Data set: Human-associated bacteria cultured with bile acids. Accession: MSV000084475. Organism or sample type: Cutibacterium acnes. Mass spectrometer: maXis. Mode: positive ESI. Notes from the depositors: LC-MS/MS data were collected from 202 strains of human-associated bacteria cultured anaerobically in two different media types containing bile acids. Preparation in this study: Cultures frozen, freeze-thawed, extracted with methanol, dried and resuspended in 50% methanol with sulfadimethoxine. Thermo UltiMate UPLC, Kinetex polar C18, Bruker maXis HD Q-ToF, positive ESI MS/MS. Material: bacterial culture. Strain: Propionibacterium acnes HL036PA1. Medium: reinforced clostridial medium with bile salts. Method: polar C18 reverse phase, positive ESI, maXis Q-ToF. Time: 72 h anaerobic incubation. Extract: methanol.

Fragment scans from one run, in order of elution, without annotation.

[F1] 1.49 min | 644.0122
big peaks [> 30 %] at m/z 644.0097.
mid-size peaks [5–30 %] at m/z 175.1197,187.1088,244.1651,84.0821,551.2172,260.1226,342.1139,486.2240,242.1233,601.7970,499.2540,313.1611,488.1987,457.2023,129.1006,341.1830,203.1055.

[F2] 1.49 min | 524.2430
big peaks [> 30 %] at m/z 110.0713,227.1127,440.2058,293.1494,217.1215,244.1664,181.1370,470.2146,230.1381,209.1256,268.1316.
mid-size peaks [5–30 %] at m/z 341.2181,129.1014,452.2074,159.0735,84.0791,278.1861,251.1446.

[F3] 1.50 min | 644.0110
big peaks [> 30 %] at m/z 644.0092.
mid-size peaks [5–30 %] at m/z 457.2034,488.1976,244.1714,414.1929,642.2855,313.1292,271.1773,203.1023,327.1434,538.1958,354.0983,622.0357,259.1417,230.1205,226.1581,227.0663,300.1088.

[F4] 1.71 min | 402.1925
big peaks [> 30 %] at m/z 148.0599,173.0903,320.1947,269.1531,129.1028,223.1406,183.1452,258.1393,84.0439,187.1061,167.0781,221.1277,102.0526,169.1302,215.1386,84.0814,270.1553,230.1499.

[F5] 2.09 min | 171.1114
big peaks [> 30 %] at m/z 115.0546.
mid-size peaks [5–30 %] at m/z 86.0953,98.0975,104.0101,98.9752,157.0876,98.0640,116.0537,128.0584,155.0540,122.0196,99.0019,114.0910.
small peaks [≤ 5 %] at m/z 150.0095,81.0667,88.9522,142.0658,84.9593.

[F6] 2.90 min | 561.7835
big peaks [> 30 %] at m/z 136.0757,235.1455,217.1348.
mid-size peaks [5–30 %] at m/z 430.7148,245.1285,431.2173,230.1134,263.1395,236.1488,137.0802,120.0807,337.2206,527.2881,213.0867,218.1386,264.1416,502.2686.
small peaks [≤ 5 %] at m/z 360.1837.

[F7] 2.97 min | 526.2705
big peaks [> 30 %] at m/z 229.1551.
mid-size peaks [5–30 %] at m/z 343.1664,155.0819,371.1593,361.1763,399.2053,217.1332,230.1589,341.1513,245.1309,315.1690,383.2297,183.1490,286.1807,127.0855,425.2134,234.1339,216.1254.

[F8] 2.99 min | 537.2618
big peaks [> 30 %] at m/z 361.1736,495.2442,313.1527,216.1241,495.7445,537.2568,198.1125,235.1444,405.2089,182.1181,496.2468,519.2542,461.2253,229.1503,510.7536,371.1585,129.1024,150.0932.

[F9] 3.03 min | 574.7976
big peaks [> 30 %] at m/z 116.0692,399.2008,337.2229,183.1477,187.1069,365.2256.
mid-size peaks [5–30 %] at m/z 229.1556,341.1481,461.2839,245.1283,223.1540,217.1298,110.0696,207.1158,338.2222,371.1593,400.2112,451.7240.

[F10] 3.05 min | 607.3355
big peaks [> 30 %] at m/z 230.1143.
mid-size peaks [5–30 %] at m/z 365.2190,337.2278,217.1359,245.1309,86.0964,185.1658,231.1168,213.1599,136.0756,252.1341,594.3274,213.0853,338.2349,213.1380,183.1481,473.2870.
small peaks [≤ 5 %] at m/z 399.2037.

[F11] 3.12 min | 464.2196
big peaks [> 30 %] at m/z 407.6755,408.1775.
mid-size peaks [5–30 %] at m/z 464.2146,408.6757,358.1407,414.6855,441.2178,183.1508,136.0750,120.0807,86.0991,322.1087,409.6873,333.1463.
small peaks [≤ 5 %] at m/z 434.2233,217.1362,406.7493,443.2206.

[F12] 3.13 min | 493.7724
big peaks [> 30 %] at m/z 116.0717,337.2279,217.1308,365.2200,155.0791,235.1462,183.1487,245.1248,399.2052,136.0787.
mid-size peaks [5–30 %] at m/z 252.1324,240.1695,120.0811,127.0881,236.1445,263.1487,383.2277,371.2069.

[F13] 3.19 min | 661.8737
big peaks [> 30 %] at m/z 245.1138.
mid-size peaks [5–30 %] at m/z 496.3127,86.0975,497.3236,584.3148,246.1183,297.1852,455.2662,583.3279,230.1143,398.2511,136.0753,345.7191,297.6898,287.1709,554.3386,456.2615,298.1753.

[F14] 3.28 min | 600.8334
big peaks [> 30 %] at m/z 189.0869.
mid-size peaks [5–30 %] at m/z 86.0963,120.0837,110.0694,284.1981,245.1332,579.2956,217.1349,559.7231,585.2529,459.2038,229.1392,472.7689,116.0748,233.1313,446.2089,477.1931,247.1196.

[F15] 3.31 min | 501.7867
big peaks [> 30 %] at m/z 229.1552,136.0757,245.1294,383.2276,155.0827,86.0955,185.1641.
mid-size peaks [5–30 %] at m/z 213.1631,286.1773,217.1339,337.2209,399.1990,384.2341,261.1300,230.1557,233.1285,274.1543,388.1889.

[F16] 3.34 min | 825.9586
big peaks [> 30 %] at m/z 344.1819,725.4211,583.3235.
mid-size peaks [5–30 %] at m/z 227.1032,626.3535,726.4199,230.1140,707.4123,296.1969,395.2611,708.4096,331.1610,345.1874,529.2971,229.1173,397.2449,584.3282,727.4356.

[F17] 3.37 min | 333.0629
big peaks [> 30 %] at m/z 333.0655,130.0678.
mid-size peaks [5–30 %] at m/z 178.0527,154.0738,177.0455,279.9140,318.9489,162.0886,246.8840,232.9353,132.0802,303.1277,131.0046,288.0692,204.9266,155.0572,169.0737,241.0991.

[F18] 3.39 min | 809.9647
big peaks [> 30 %] at m/z 360.1908,263.1397.
mid-size peaks [5–30 %] at m/z 361.1967,638.3528,86.0951,200.1416.
small peaks [≤ 5 %] at m/z 362.1918,333.0631,516.8041,779.8685,212.1528,228.1348,195.1112,355.0425,531.3108,311.0779,793.4025,467.7777.

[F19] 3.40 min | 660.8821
big peaks [> 30 %] at m/z 344.1822,227.1033,583.3260,455.2699,86.0961,296.1996.
mid-size peaks [5–30 %] at m/z 229.1191,345.1803,395.2674,199.1078,355.0481,427.2731,197.1286,169.1353,326.1733,247.1246,342.1827,555.3276.

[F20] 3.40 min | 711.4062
big peaks [> 30 %] at m/z 344.1841,227.1022,496.3145.
mid-size peaks [5–30 %] at m/z 583.3322,298.1735,229.1187,345.1843,247.1316,355.0461,296.2027,397.2430,428.2133,584.3151,86.0957,342.1789,427.2626,455.2663,199.1058.

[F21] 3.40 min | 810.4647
big peaks [> 30 %] at m/z 360.1909.
mid-size peaks [5–30 %] at m/z 361.1949,263.1364,311.0836.
small peaks [≤ 5 %] at m/z 459.2636,200.1412,308.1981,195.1133,638.3541,228.1326,808.3880,764.4208,129.1021,362.2035,215.1421,333.0594,639.3718,537.3021.

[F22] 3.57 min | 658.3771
big peaks [> 30 %] at m/z 245.1154.
mid-size peaks [5–30 %] at m/z 86.0952,230.1133,583.3253,104.0537,584.3239,453.2711,187.1109,397.7986,215.1033,484.6665,631.6314,235.1054,229.1562,525.3168,166.0607,283.1424,514.1240.

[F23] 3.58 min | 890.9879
big peaks [> 30 %] at m/z 360.1878,245.1161.
mid-size peaks [5–30 %] at m/z 86.0948,530.2975,770.1328,583.3259,344.1934,437.2851,789.0096,683.7146,491.2536,835.1215,756.7078,177.1062,326.2072,827.4566,869.1612,84.0789.

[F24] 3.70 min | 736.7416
big peaks [> 30 %] at m/z 200.1401,228.1352,475.2480,644.0078.
mid-size peaks [5–30 %] at m/z 474.7347,295.1994,183.1153,344.1859,572.4269,638.3508,666.0141,159.0900,598.2897,458.7524,261.1578,542.3184,653.1535,720.4542.

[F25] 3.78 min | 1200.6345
big peaks [> 30 %] at m/z 383.2296,627.3493,411.2288,384.2345.
mid-size peaks [5–30 %] at m/z 245.1281,790.3911,1096.7031,574.2823,244.1288,935.7462,829.4619,426.2535,628.3475,294.8226,1196.6088,217.1343,530.3148,943.0415.

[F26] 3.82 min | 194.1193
big peaks [> 30 %] at m/z 135.0444,107.0483.
mid-size peaks [5–30 %] at m/z 194.1231,132.0771,97.9668,79.0503,83.9278,160.9139,80.9914,105.0734,107.9589,137.0948,118.9468,178.0874,188.9283.
small peaks [≤ 5 %] at m/z 171.0580.

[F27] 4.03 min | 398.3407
big peaks [> 30 %] at m/z 398.3437.
mid-size peaks [5–30 %] at m/z 133.9688,393.9760,354.9073,131.0006,242.9569,197.0860,254.9263,360.0097,120.0790,280.8972,339.8777,184.9546,220.9673,98.0973,191.9716,282.0027,382.2002.

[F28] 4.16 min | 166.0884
big peaks [> 30 %] at m/z 84.9592,120.0793,103.0531.
mid-size peaks [5–30 %] at m/z 123.0903,108.0673,113.9857,82.0636,158.9801,120.9767,134.0863,164.0912,122.0333,98.0599,81.9424,131.0526,91.0531.
small peaks [≤ 5 %] at m/z 102.9672.

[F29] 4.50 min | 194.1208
big peaks [> 30 %] at m/z 135.0435,107.0494.
mid-size peaks [5–30 %] at m/z 136.0471,98.0548,84.9604,91.0559,105.0714.
small peaks [≤ 5 %] at m/z 149.1212,97.9909,120.9526,107.0726,167.0523,106.0615.

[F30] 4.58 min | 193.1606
big peaks [> 30 %] at m/z 135.0439,107.0481.
mid-size peaks [5–30 %] at m/z 99.0038,103.0217,190.9657,100.9548,101.9443,174.9765,191.0684,170.9390,91.0519,105.0735,116.0007,84.9606,79.0529,97.9906,148.9485,118.0379.

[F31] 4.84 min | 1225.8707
big peaks [> 30 %] at m/z 373.2743,355.2637,817.5823.
mid-size peaks [5–30 %] at m/z 374.2778,818.5859,799.5725,356.2672,391.2849,800.5758,819.5878.
small peaks [≤ 5 %] at m/z 375.2803,781.5613,392.2886,801.5779,782.5673,820.5897,357.2697.

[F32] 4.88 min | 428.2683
big peaks [> 30 %] at m/z 355.2639.
mid-size peaks [5–30 %] at m/z 356.2665,411.2202,357.2748.
small peaks [≤ 5 %] at m/z 373.2718,245.1535,337.2539,159.1164,213.1665,147.1154,199.1489,261.1876,393.2079,259.1712,241.1955,185.1323,227.1432,145.1024.

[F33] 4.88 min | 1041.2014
big peaks [> 30 %] at m/z 632.4128,632.9131,855.5291,373.2742,633.4155,856.5352,817.5827.
mid-size peaks [5–30 %] at m/z 355.2646,818.5857,374.2762,623.9108,857.5330,633.9197,623.4098,837.0534,356.2666,799.5737,624.4137.

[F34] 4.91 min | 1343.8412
big peaks [> 30 %] at m/z 839.5642,840.5663,431.2784.
mid-size peaks [5–30 %] at m/z 841.5717,432.2808.
small peaks [≤ 5 %] at m/z 842.5712,449.2838,936.5045,842.5272,843.5792.

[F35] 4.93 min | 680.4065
big peaks [> 30 %] at m/z 355.2632,373.2745.
mid-size peaks [5–30 %] at m/z 356.2698,357.2663,401.2595,410.2625,374.2740,483.2466,465.2472,623.9132,428.7707,410.7679,429.2719,622.0338,632.9101,588.2438,636.3161,419.2693.

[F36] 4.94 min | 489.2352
big peaks [> 30 %] at m/z 465.2535,447.2477,431.2744,453.2591,483.2664,448.2498.
mid-size peaks [5–30 %] at m/z 456.2430,433.2416,429.2274,432.2812,393.2089,209.1336,165.1267,466.2632,161.1381,435.2408,356.2694,363.2131.

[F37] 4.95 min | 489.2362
big peaks [> 30 %] at m/z 465.2574,453.2575,447.2462,80.9481,432.2823,431.2781,466.2570.
mid-size peaks [5–30 %] at m/z 433.2385,448.2446,429.2285,199.1458,454.2649,356.0081,411.2183,400.0379,465.1933,347.9570,430.2083.

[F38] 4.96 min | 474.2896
big peaks [> 30 %] at m/z 431.2769,355.2624,432.2830,447.2523,465.2545.
mid-size peaks [5–30 %] at m/z 472.3008,261.1781,356.2711,466.2557,448.2451,449.2858,417.2493,437.2244,346.1884,328.1095,132.1037,170.0543,179.1415.

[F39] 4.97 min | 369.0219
big peaks [> 30 %] at m/z 355.2607.
mid-size peaks [5–30 %] at m/z 159.1195,227.1792,185.1306,183.1164,319.2494,199.1490,229.2017,145.0998,213.1640,83.0840.
small peaks [≤ 5 %] at m/z 254.2032,227.1460,221.1156,298.1171,337.2450,253.1974,293.2236.

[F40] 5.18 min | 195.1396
big peaks [> 30 %] at m/z 135.0433,107.0507.
mid-size peaks [5–30 %] at m/z 136.0476,98.0603,161.9595,134.0612,156.9643,179.1044,116.9888,84.9611,99.0037,110.0610.
small peaks [≤ 5 %] at m/z 130.8846.

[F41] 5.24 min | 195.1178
big peaks [> 30 %] at m/z 135.0438,107.0494.
mid-size peaks [5–30 %] at m/z 98.0599,168.0925,98.9765,161.0248,154.0742,170.9606,121.9965,135.1562.
small peaks [≤ 5 %] at m/z 84.9591,91.0519,117.0350,134.0597,124.1143,136.0712,109.9577,151.0637.

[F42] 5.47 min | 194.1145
big peaks [> 30 %] at m/z 135.0440,107.0489.
mid-size peaks [5–30 %] at m/z 136.0405,117.0705,116.9336,98.9521,168.0162,141.0263,105.0417,91.0563,147.0525,84.9576,171.0419.
small peaks [≤ 5 %] at m/z 105.0690,174.1068,83.9351,171.0097.

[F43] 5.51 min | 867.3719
big peaks [> 30 %] at m/z 453.1669.
mid-size peaks [5–30 %] at m/z 454.1718,455.1667.
small peaks [≤ 5 %] at m/z 437.1906,456.1687,90.9756,226.9792,413.0592,140.0651,158.9671,736.9612,735.0478,772.9216,437.1628,799.0925,439.1881,666.9426,526.7787.

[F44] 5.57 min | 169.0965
big peaks [> 30 %] at m/z 84.9585.
mid-size peaks [5–30 %] at m/z 124.0771,97.9916,108.0678,102.9663,124.9730,143.9924,111.0406,97.0638.

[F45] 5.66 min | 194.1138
big peaks [> 30 %] at m/z 135.0441,107.0491.
mid-size peaks [5–30 %] at m/z 194.1174,152.0960,184.9648,102.9452,109.0547,181.0103.
small peaks [≤ 5 %] at m/z 136.0421.

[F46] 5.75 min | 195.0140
big peaks [> 30 %] at m/z 135.0426,107.0471.
mid-size peaks [5–30 %] at m/z 98.0585,154.0768,125.9369,77.0356,120.0813,152.9340,173.0151,183.0698,115.9607,136.0459,169.1400,120.0404,100.0211,154.9674,158.9922,101.9355.

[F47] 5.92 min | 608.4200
big peaks [> 30 %] at m/z 357.2789.
mid-size peaks [5–30 %] at m/z 358.2835,449.2580,431.2490,467.2672,339.2662,450.2610.
small peaks [≤ 5 %] at m/z 359.2868,412.2747,468.2731,432.2530,275.2013,421.7834,215.1829,412.7849,608.4176,163.1476,321.2603.

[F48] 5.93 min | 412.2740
big peaks [> 30 %] at m/z 357.2795.
mid-size peaks [5–30 %] at m/z 358.2810,147.1158,395.2279,135.1167,175.1469,247.1694,339.2722,215.1806,221.1517,195.1402,107.0879,275.2001,321.2595,261.1804,161.1335.
small peaks [≤ 5 %] at m/z 121.0999,177.1277.

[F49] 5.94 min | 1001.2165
big peaks [> 30 %] at m/z 608.4189,608.9215,609.4249.
mid-size peaks [5–30 %] at m/z 357.2803,609.9226,599.4157,823.5367.
small peaks [≤ 5 %] at m/z 599.9164,610.4122,358.2870,824.5490,805.5355,600.4141,412.2707,610.9234,805.0690,375.2868,804.5616.

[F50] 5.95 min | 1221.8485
big peaks [> 30 %] at m/z 829.5583,437.2646,830.5605.
mid-size peaks [5–30 %] at m/z 824.5402,825.5433,438.2689,831.5596,826.5487,823.5367,827.5312.
small peaks [≤ 5 %] at m/z 828.5413,439.2689,811.5388,635.3781,357.2785,432.2716,431.2588,832.5616.

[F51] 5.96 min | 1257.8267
big peaks [> 30 %] at m/z 473.2415,475.2366,474.2439.
mid-size peaks [5–30 %] at m/z 476.2404,865.5273,829.5614,866.5372.
small peaks [≤ 5 %] at m/z 830.5631,867.5306,843.0309,868.5482,477.2407,415.2824,437.2559,357.2729,475.8892,103.0023,416.2784.

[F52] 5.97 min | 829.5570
big peaks [> 30 %] at m/z 437.2661,437.1928,438.2692.
mid-size peaks [5–30 %] at m/z 829.5555,415.2869,757.5220,438.2007,634.4047.
small peaks [≤ 5 %] at m/z 441.2426,826.5433,357.2822,339.2758,825.5416,633.9065,758.5367,627.3906,827.5352,416.2871.

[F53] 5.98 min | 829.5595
big peaks [> 30 %] at m/z 437.2628,438.2640.
mid-size peaks [5–30 %] at m/z 437.1948,439.2724,433.2880,438.1999.
small peaks [≤ 5 %] at m/z 758.4995,357.2844,829.5610,618.4276,336.0529,590.1098,827.5369,458.7635,432.2455,469.2892,433.2508,825.5364.

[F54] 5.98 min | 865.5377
big peaks [> 30 %] at m/z 473.2427,474.2486.
mid-size peaks [5–30 %] at m/z 475.2429,476.2396,437.2634,431.2626,439.2754,591.3212,468.9813,438.2823,633.0850,766.1920.
small peaks [≤ 5 %] at m/z 461.2359,438.2449,472.7893,529.2501,199.0112,631.1401.

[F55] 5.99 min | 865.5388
big peaks [> 30 %] at m/z 473.2399.
mid-size peaks [5–30 %] at m/z 474.2416,475.2397,80.9468,829.5461,479.2560,862.4514,693.6372,438.2651,204.0872,705.0101,809.5756,862.4991,802.0714,573.2345,806.9944,437.2716,474.9196.

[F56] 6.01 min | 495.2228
big peaks [> 30 %] at m/z 437.2654,438.2716.
mid-size peaks [5–30 %] at m/z 495.2227,431.2468,433.2551,467.7548,159.1227,414.1756,237.0028,315.0427,392.1334,166.0895,209.1520,367.3259,437.1910,415.2835,432.1943,439.2729.

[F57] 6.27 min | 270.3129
big peaks [> 30 %] at m/z 270.3142,186.2235.
mid-size peaks [5–30 %] at m/z 229.1322,186.1177,105.0711,118.0640,141.0986,98.9825,81.0677,105.9211,249.0908,169.1583,156.9046,187.2287,128.9603,113.9400,102.9501,119.0852.

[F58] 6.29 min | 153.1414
big peaks [> 30 %] at m/z 153.1394.
mid-size peaks [5–30 %] at m/z 135.0302,103.9591,84.0263,96.0786,98.0828.
small peaks [≤ 5 %] at m/z 82.0656.

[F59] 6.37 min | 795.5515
big peaks [> 30 %] at m/z 795.5449.
mid-size peaks [5–30 %] at m/z 388.8485,226.9469,200.9544,639.1343,681.1039,175.0878,408.8446,754.5452,457.1479,791.0580,391.2295,493.1114,421.1331,419.8598,524.7403,593.7659,217.0459.

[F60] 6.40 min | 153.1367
big peaks [> 30 %] at m/z 153.1387.
mid-size peaks [5–30 %] at m/z 96.0767,125.1079,106.0664,98.0585,98.0841,116.0559,136.0632,81.0577.
small peaks [≤ 5 %] at m/z 78.9504.

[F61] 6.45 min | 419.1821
big peaks [> 30 %] at m/z 419.1824.
mid-size peaks [5–30 %] at m/z 321.1459,252.1967,135.1142,151.1445,243.1828,109.0198,202.2358.
small peaks [≤ 5 %] at m/z 122.9480,161.0940,146.9801.

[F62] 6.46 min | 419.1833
big peaks [> 30 %] at m/z 419.1805.
mid-size peaks [5–30 %] at m/z 146.9814,203.0442,184.8864,394.3068,321.1433,115.0550,416.2814,120.0876,150.0627,119.0865,290.0977,80.9477,253.1212,309.9357,150.1673,184.0792,263.1758.

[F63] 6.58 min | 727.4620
big peaks [> 30 %] at m/z 727.4617.
mid-size peaks [5–30 %] at m/z 252.8812,200.9567,298.9884,216.9306,320.8615,274.8494,318.8597,220.0992,270.8919,80.9482,213.0535,254.8791,451.2097,477.2011,691.4424,710.3917.
small peaks [≤ 5 %] at m/z 329.8800.

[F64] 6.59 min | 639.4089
big peaks [> 30 %] at m/z 639.4077.
mid-size peaks [5–30 %] at m/z 283.2640,158.9634.
small peaks [≤ 5 %] at m/z 437.2716,200.9582,438.1755,398.2824,270.2157,624.1819,272.1601,454.1854,296.8628,598.7800,603.8258,296.1581,311.2803,513.2559,602.3577.

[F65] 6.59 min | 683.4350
big peaks [> 30 %] at m/z 683.4303.
mid-size peaks [5–30 %] at m/z 345.2410.
small peaks [≤ 5 %] at m/z 252.8736,326.9218,286.0135,294.9008,363.9529,372.1445,216.9216,90.9810,294.8654,481.2409,277.0821,223.0657,242.8513,345.8956,490.9445,87.0425.

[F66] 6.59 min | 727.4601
big peaks [> 30 %] at m/z 727.4601.
mid-size peaks [5–30 %] at m/z 320.8628,158.9600,155.0346,99.0814,200.9649,216.9290,523.1979,510.8334,321.8576,699.1581,724.4346,109.1000,389.8667,184.8908,155.9609,307.0385,155.0634.

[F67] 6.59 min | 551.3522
big peaks [> 30 %] at m/z 551.3582.
mid-size peaks [5–30 %] at m/z 345.2373,184.8867,123.0823,298.3432,403.9970,242.1215,243.0845,492.2839,475.0258,546.4775,548.5040,159.0792,319.8396,194.9326,222.0779,331.2580,129.9541.

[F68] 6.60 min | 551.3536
big peaks [> 30 %] at m/z 551.3582.
mid-size peaks [5–30 %] at m/z 171.0707,426.2293,346.7836.
small peaks [≤ 5 %] at m/z 547.8502,299.8230,212.0958,363.8505,252.8843,531.3286,270.2463,270.2823,548.4853,158.9663,249.0606,500.2140,255.0638,312.3213.

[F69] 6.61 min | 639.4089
big peaks [> 30 %] at m/z 639.4084.
mid-size peaks [5–30 %] at m/z 636.1625,636.8826.
small peaks [≤ 5 %] at m/z 257.1847,350.8387,209.1339,596.3377,636.1979,200.9551,227.1666,311.2953,301.1730,320.8669,128.9543,238.9187,242.8487,454.2003,619.3146.

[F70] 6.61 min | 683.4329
big peaks [> 30 %] at m/z 683.4341.
mid-size peaks [5–30 %] at m/z 429.7635,455.1846,298.9963,425.2318,346.2487,355.0354,132.1060,431.2197,200.9526,409.2592,499.1468,552.2974,92.9778,522.3574,557.2067,174.9523,387.3155.

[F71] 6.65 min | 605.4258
big peaks [> 30 %] at m/z 200.9503,605.4249.
mid-size peaks [5–30 %] at m/z 331.1882,90.9790,465.2225,291.2325,404.9031,569.2672,389.0283,295.0967,548.3481,259.0872,518.3228,231.0590,307.1406,359.2820,128.9511,517.2991.

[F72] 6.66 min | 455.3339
big peaks [> 30 %] at m/z 455.3366.
mid-size peaks [5–30 %] at m/z 184.8928,185.8882.
small peaks [≤ 5 %] at m/z 162.9144,235.1731,315.1905,200.2009,375.3789,227.2034,420.0497,81.0277,437.2085,325.9841,101.0584,105.0696,213.1251,317.2059,414.0792.

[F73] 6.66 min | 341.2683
big peaks [> 30 %] at m/z 341.2651.
mid-size peaks [5–30 %] at m/z 136.1207,91.0553,83.0849,215.1487,132.0587,135.0061,79.0533,115.0972,121.1011,80.9464.
small peaks [≤ 5 %] at m/z 240.9173.

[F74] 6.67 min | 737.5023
big peaks [> 30 %] at m/z 737.5044.
mid-size peaks [5–30 %] at m/z 226.9564,264.9286,128.9517,320.8617,310.1292,691.5376,140.0653,735.4642,132.9848,252.8594,430.8479,328.8941,673.1255,704.8216,446.9089,410.8872,355.1492.
